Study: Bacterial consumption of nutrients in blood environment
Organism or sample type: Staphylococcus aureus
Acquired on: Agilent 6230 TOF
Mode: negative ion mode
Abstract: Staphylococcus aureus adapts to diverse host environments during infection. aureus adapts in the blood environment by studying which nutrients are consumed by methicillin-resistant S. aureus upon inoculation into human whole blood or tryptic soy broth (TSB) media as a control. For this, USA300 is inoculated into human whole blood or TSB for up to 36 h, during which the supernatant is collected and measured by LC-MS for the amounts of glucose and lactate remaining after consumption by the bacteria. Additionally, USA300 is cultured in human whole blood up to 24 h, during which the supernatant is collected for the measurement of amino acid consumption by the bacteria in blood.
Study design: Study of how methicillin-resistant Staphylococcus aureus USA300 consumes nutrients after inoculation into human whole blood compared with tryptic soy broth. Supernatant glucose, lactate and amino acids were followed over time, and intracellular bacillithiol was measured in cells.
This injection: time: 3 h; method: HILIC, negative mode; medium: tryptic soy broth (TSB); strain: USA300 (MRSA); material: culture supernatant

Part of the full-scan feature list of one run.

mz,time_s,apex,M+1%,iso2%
237.983,45,9.8e5,9,11
188.987,45,3.0e5,8,-
203.000,45,1.9e5,9,-
217.016,45,1.8e5,10,-
112.936,45,1.7e5,-,-
226.016,45,5.6e4,-,-
187.006,46,7.8e5,9,-
305.068,47,1.9e5,14,16
269.978,47,7.3e4,13,-
254.963,47,7.1e4,-,-
126.952,48,1.4e6,3,10
124.983,48,1.2e5,-,-
303.963,48,1.2e5,-,-
605.121,48,1.1e5,30,18
1047.954,48,9.3e4,25,14
325.954,49,9.1e4,-,-
271.989,50,1.2e6,9,11
78.918,50,5.8e5,-,-
227.973,50,3.7e5,-,-
124.923,50,1.9e5,3,105
241.980,50,1.2e5,-,-
80.916,51,5.5e5,-,-
178.840,51,2.1e5,11,95
224.761,51,8.4e4,-,-
257.973,52,3.7e5,9,-
206.995,52,1.6e5,8,7
485.281,52,1.4e5,34,7
302.000,52,1.3e5,11,-
222.763,52,1.1e5,-,-
311.000,53,7.7e4,14,15
362.021,58,9.8e4,16,-
173.008,61,5.3e6,7,-
129.018,61,3.7e5,5,2
115.002,61,2.0e5,4,-
85.029,61,1.7e5,5,-
250.143,61,1.1e5,-,-
209.807,61,6.3e4,-,-
237.984,62,6.8e5,-,-
174.838,62,1.7e5,-,-
239.983,62,7.1e4,-,-
169.833,62,5.7e4,-,-
329.151,63,2.2e5,19,33
292.166,63,8.8e4,-,-
410.220,63,7.1e4,-,-
189.074,63,6.7e4,-,-
199.806,64,8.2e4,-,-
165.018,65,2.1e5,-,-
200.092,66,1.9e5,-,-
236.069,66,1.5e5,-,-
357.165,66,1.5e5,-,-
314.114,66,9.5e4,-,-
335.136,66,7.6e4,-,-
188.034,66,5.5e4,-,-
165.054,67,1.4e6,11,-
201.031,67,1.1e6,12,38
244.081,67,4.3e5,13,-
258.097,67,2.7e5,-,-
535.109,67,1.8e5,-,-
272.110,67,1.5e5,-,-
343.150,67,1.3e5,-,-
280.059,67,1.2e5,-,-
270.090,67,1.0e5,-,-
157.009,67,9.0e4,-,-
228.084,67,8.3e4,-,-
565.120,68,1.8e5,31,-
281.066,68,1.5e5,-,-
329.135,68,9.9e4,-,-
373.124,69,2.3e5,21,11
167.047,69,2.1e5,-,-
131.070,69,2.0e5,-,-
595.130,69,1.6e5,-,-
150.979,69,1.1e5,-,-
268.093,69,1.0e5,-,-
138.969,69,8.6e4,-,-
169.043,69,7.4e4,-,-
217.029,69,6.2e4,-,-
387.141,69,6.0e4,-,-
315.119,70,2.1e6,16,-
145.013,70,6.4e5,6,-
175.024,70,5.5e5,8,-
135.970,70,2.0e5,-,-
516.183,70,1.9e5,28,10
631.246,70,1.5e5,34,-
87.008,70,1.3e5,-,-
238.986,70,1.2e5,-,-
187.023,70,1.2e5,-,-
189.003,70,1.1e5,-,-
355.067,70,1.1e5,-,-
140.995,70,1.0e5,-,-
181.049,70,1.0e5,-,-
105.017,70,7.7e4,-,-
541.167,70,7.4e4,-,-
419.131,70,5.7e4,-,-
481.149,70,5.7e4,-,-
103.003,71,3.0e6,4,-
117.019,71,1.4e6,5,-
59.014,71,5.6e5,-,-
205.034,71,1.1e5,-,-
73.029,71,7.0e4,-,-
313.055,71,5.9e4,-,-
161.045,72,1.4e5,-,-
359.061,72,1.0e5,-,-
191.018,73,2.2e7,8,2
405.027,73,2.3e5,-,-
111.008,73,1.7e5,6,-
389.072,73,6.4e4,-,-
504.148,74,9.1e4,-,-
608.159,74,6.4e4,28,-
416.130,75,5.8e5,18,5
203.017,75,1.1e5,-,-
347.144,75,6.2e4,-,-
833.270,75,5.9e4,45,-
133.013,76,1.5e6,5,-
179.055,76,1.0e6,8,2
646.256,76,1.5e5,-,-
1108.044,76,1.2e5,26,-
89.024,77,6.7e6,4,-
125.000,77,4.4e6,4,33
135.029,77,7.3e5,6,2
133.046,77,7.3e5,-,-
134.864,77,4.9e5,-,-
132.867,77,4.4e5,-,-
177.039,77,2.1e5,-,-
136.888,77,1.6e5,-,-
147.028,77,1.2e5,8,-
147.063,77,9.9e4,9,-
213.015,77,6.5e4,-,-
243.967,78,1.1e5,20,6
187.041,79,4.5e6,-,-
186.044,79,1.1e6,-,-
188.047,79,3.7e5,-,-
189.046,79,9.2e4,18,-
119.034,80,5.8e5,5,1
218.066,80,1.5e5,-,-
105.018,80,1.0e5,-,-
217.049,81,7.0e4,-,-
248.076,82,9.6e4,-,-
514.107,86,6.2e4,-,-
419.067,89,2.1e5,17,-
433.086,89,6.2e4,-,-
646.257,90,2.4e5,33,11
282.073,90,1.4e5,16,-
215.065,90,1.2e5,-,-
254.078,90,6.9e4,-,-
369.044,90,6.3e4,-,-
271.990,91,2.3e5,-,-
311.079,91,1.9e5,16,-
590.225,91,6.6e4,-,-
483.245,92,1.6e6,27,-
355.063,92,1.4e6,-,-
277.095,92,1.0e6,-,-
241.118,92,5.2e5,14,-
582.313,92,4.2e5,-,-
443.176,92,3.8e5,24,-
376.163,92,2.2e5,-,-
404.145,92,1.7e5,33,-
550.224,92,1.0e5,-,-
184.975,92,9.6e4,-,-
377.157,92,9.5e4,-,-
199.968,92,8.1e4,-,-
541.158,92,7.4e4,-,-
535.188,92,5.4e4,-,-
257.077,93,7.2e6,13,5
128.034,93,5.7e6,6,1
112.936,93,3.0e6,-,-
370.161,93,2.9e6,20,-
469.230,93,1.6e6,25,-
501.202,93,5.7e5,-,-
339.095,93,4.4e5,14,-
223.044,93,4.0e5,-,-
166.965,93,3.9e5,4,-
114.932,93,2.9e5,-,-
168.980,93,1.9e5,-,-
174.039,93,1.6e5,-,-
144.029,93,1.0e5,-,-
273.073,93,9.2e4,-,-
476.153,93,6.8e4,-,-
113.936,93,5.5e4,-,-
356.146,94,2.9e6,19,3
164.011,94,2.8e6,-,-
209.029,94,2.7e6,8,2
226.011,94,1.6e6,-,-
487.186,94,1.0e6,25,-
166.008,94,9.3e5,-,-
388.119,94,6.1e5,-,-
242.025,94,1.7e5,-,-
275.088,94,1.6e5,-,-
554.282,94,1.4e5,-,-
213.007,94,6.9e4,-,-
473.155,94,6.9e4,-,-
136.989,94,5.8e4,-,-
163.059,94,5.7e4,-,-
441.201,94,5.5e4,-,-
455.214,95,2.0e6,25,-
263.079,95,1.3e6,16,37
227.102,95,7.7e5,12,-
135.029,95,5.3e5,-,-
499.204,95,3.5e5,27,-
373.022,95,2.9e5,15,-
295.051,95,2.3e5,14,38
146.044,95,1.8e5,-,-
540.266,95,1.0e5,-,-
440.118,95,1.0e5,-,-
374.155,95,8.7e4,-,-
427.181,95,7.7e4,-,-
392.123,95,7.2e4,-,-
424.147,95,6.9e4,-,-
407.162,95,5.5e4,-,-
655.296,95,5.4e4,-,-
536.207,95,5.4e4,-,-
325.080,96,1.3e6,13,-
341.047,96,1.2e6,14,12
135.970,96,3.4e5,-,-
155.010,96,3.1e5,5,35
149.044,96,2.2e5,5,-
454.122,96,1.8e5,-,-
468.140,96,1.5e5,-,-
244.023,96,8.7e4,-,-
182.021,96,8.0e4,-,-
180.980,96,7.9e4,-,-
365.103,96,7.7e4,-,-
463.161,96,7.6e4,33,-
522.192,96,7.2e4,30,-
197.012,96,6.6e4,-,-
237.984,97,6.1e5,18,11
426.102,97,3.5e5,-,-
597.180,97,3.0e5,28,-
525.161,97,2.3e5,24,7
410.132,97,1.7e5,-,-
348.132,97,1.6e5,-,-
541.152,97,1.1e5,-,-
423.057,97,9.5e4,-,-
350.129,97,5.8e4,-,-
307.006,98,8.3e5,8,-
322.974,98,3.4e5,9,11
247.023,98,8.7e4,-,-
508.112,98,6.7e4,-,-
194.945,99,7.5e5,-,-
292.922,99,5.2e5,-,-
210.913,99,3.3e5,-,-
136.882,99,2.6e5,-,-
412.086,99,8.2e4,27,29
78.959,99,7.9e4,-,-
412.881,99,6.0e4,-,-
225.007,99,5.6e4,-,-
132.945,100,7.0e5,-,-
557.132,100,3.2e5,23,11
134.939,100,2.8e5,-,-
210.956,100,9.6e4,-,-
261.064,100,7.8e4,-,-
396.115,100,7.2e4,-,-
539.201,100,6.8e4,-,-
453.031,101,1.4e5,14,-
439.016,101,1.0e5,-,-
355.054,102,7.9e5,12,-
134.891,102,7.7e5,9,-
341.039,102,5.2e5,12,-
371.022,102,1.5e5,-,-
453.094,102,9.2e4,-,-
357.006,102,8.2e4,-,-
686.174,102,7.4e4,32,15
467.115,102,6.3e4,-,-
459.155,102,5.9e4,-,-
61.988,103,3.8e5,-,-
313.018,103,1.5e5,-,-
477.210,103,7.5e4,-,-
484.098,103,7.3e4,-,-
442.097,103,6.8e4,-,-
501.146,104,2.8e5,24,-
487.131,104,1.7e5,23,-
515.161,104,1.0e5,28,-
243.061,105,1.3e6,12,2
257.077,105,1.0e6,12,2
165.039,105,2.1e5,8,-
378.142,105,1.6e5,-,-
588.198,105,1.1e5,31,-
267.073,105,9.8e4,12,34
463.194,105,7.0e4,41,-
572.220,105,6.7e4,32,-
586.234,105,6.2e4,34,-
231.097,105,5.4e4,-,-
80.974,106,6.5e6,1,35
955.972,106,9.4e5,20,34
334.116,106,3.3e5,19,36
291.097,106,1.0e5,17,-
345.102,106,7.5e4,-,-
386.118,106,6.1e4,-,-
235.048,107,2.0e6,11,35
199.071,107,1.0e6,10,1
364.127,107,8.6e5,24,38
170.832,107,8.4e5,-,-
399.151,107,8.0e5,21,-
379.135,107,7.1e5,21,-
168.835,107,5.2e5,-,-
359.118,107,2.6e5,16,-
197.806,107,1.6e5,-,-
169.833,107,1.4e5,-,-
195.809,107,1.3e5,-,-
528.229,107,1.2e5,-,-
171.830,107,1.1e5,-,-
92.927,107,1.1e5,-,-
320.100,107,1.0e5,19,38
167.835,107,8.9e4,-,-
199.803,107,8.9e4,-,-
328.149,107,8.6e4,-,-
253.058,107,7.7e4,-,-
498.220,107,7.0e4,-,-
94.924,107,6.7e4,-,-
602.210,107,6.2e4,-,-
134.866,108,1.7e6,-,-
132.867,108,1.5e6,-,-
179.055,108,1.4e6,7,2
136.862,108,6.5e5,-,-
215.032,108,2.6e5,7,36
279.146,108,1.6e5,-,-
138.859,108,8.8e4,-,-
225.006,109,5.2e5,-,-
305.018,109,3.1e5,-,-
813.255,109,1.3e5,34,11
563.101,109,7.7e4,-,-
402.994,110,9.9e5,-,-
297.048,110,4.8e5,11,-
500.971,110,1.7e5,-,-
634.175,110,1.6e5,27,-
322.983,110,1.6e5,-,-
549.087,110,1.3e5,-,-
405.069,110,7.4e4,-,-
900.287,110,5.9e4,-,-
1080.355,110,5.9e4,-,-
535.109,110,5.7e4,-,-
395.025,111,3.2e5,11,-
341.038,111,1.8e5,-,-
439.016,111,7.2e4,-,-
484.097,111,6.6e4,-,-
263.016,111,6.4e4,-,-
277.032,112,6.3e5,8,6
144.922,112,3.2e5,13,4
426.124,112,3.0e5,17,-
872.307,112,2.6e5,42,12
524.102,112,1.5e5,-,-
774.330,112,1.0e5,45,13
375.009,113,8.6e4,9,-
325.045,113,5.4e4,15,-
307.006,114,2.4e5,9,8
112.936,115,3.1e5,-,-
196.893,115,8.7e4,-,-
327.059,116,5.9e5,12,4
425.036,116,5.2e5,-,-
229.081,116,1.0e5,11,-
412.105,116,7.6e4,-,-
293.020,117,3.7e5,-,-
453.197,117,1.4e5,25,6
456.101,117,5.7e4,19,-
551.175,118,1.6e6,26,6
210.913,118,1.9e5,-,-
700.171,118,8.8e4,28,10
907.403,118,6.1e4,47,16
649.151,119,2.8e5,25,7
769.110,119,1.3e5,26,8
313.043,121,3.6e5,12,-
867.087,121,7.7e4,27,12
215.065,121,5.4e4,-,-
411.020,124,5.3e5,11,3
508.997,125,6.7e4,-,-
421.004,132,1.0e5,12,4
412.881,134,2.5e5,-,-
510.858,134,2.0e5,-,-
512.823,134,1.2e5,7,-
452.105,134,9.3e4,-,-
550.083,134,5.4e4,-,-
610.799,135,9.4e4,-,-
96.969,137,1.1e6,-,-
592.237,137,1.3e5,29,7
690.214,137,1.0e5,31,7
591.146,142,1.3e5,23,7
493.169,143,1.9e5,23,6
488.876,144,1.3e5,-,-
390.899,146,1.1e6,1,4
917.401,146,6.1e4,46,15
292.922,147,8.7e6,1,3
819.424,148,6.3e4,46,13
728.793,150,8.0e4,5,6
753.233,151,2.0e5,33,9
384.080,151,5.6e4,18,-
194.945,153,5.8e6,0,2
630.817,153,1.2e5,-,-
176.934,154,1.4e5,-,-
532.840,154,6.2e4,-,-
277.032,155,2.8e6,8,3
414.091,155,1.0e5,18,5
314.904,155,7.5e4,-,-
396.991,155,7.3e4,9,-
375.009,155,5.4e4,-,-
78.959,156,2.6e5,-,-
225.060,156,2.5e5,9,-
438.031,156,1.7e5,-,-
638.207,157,9.7e4,33,11
215.031,158,7.0e5,7,35
340.054,158,2.2e5,13,4
614.206,159,2.2e5,27,7
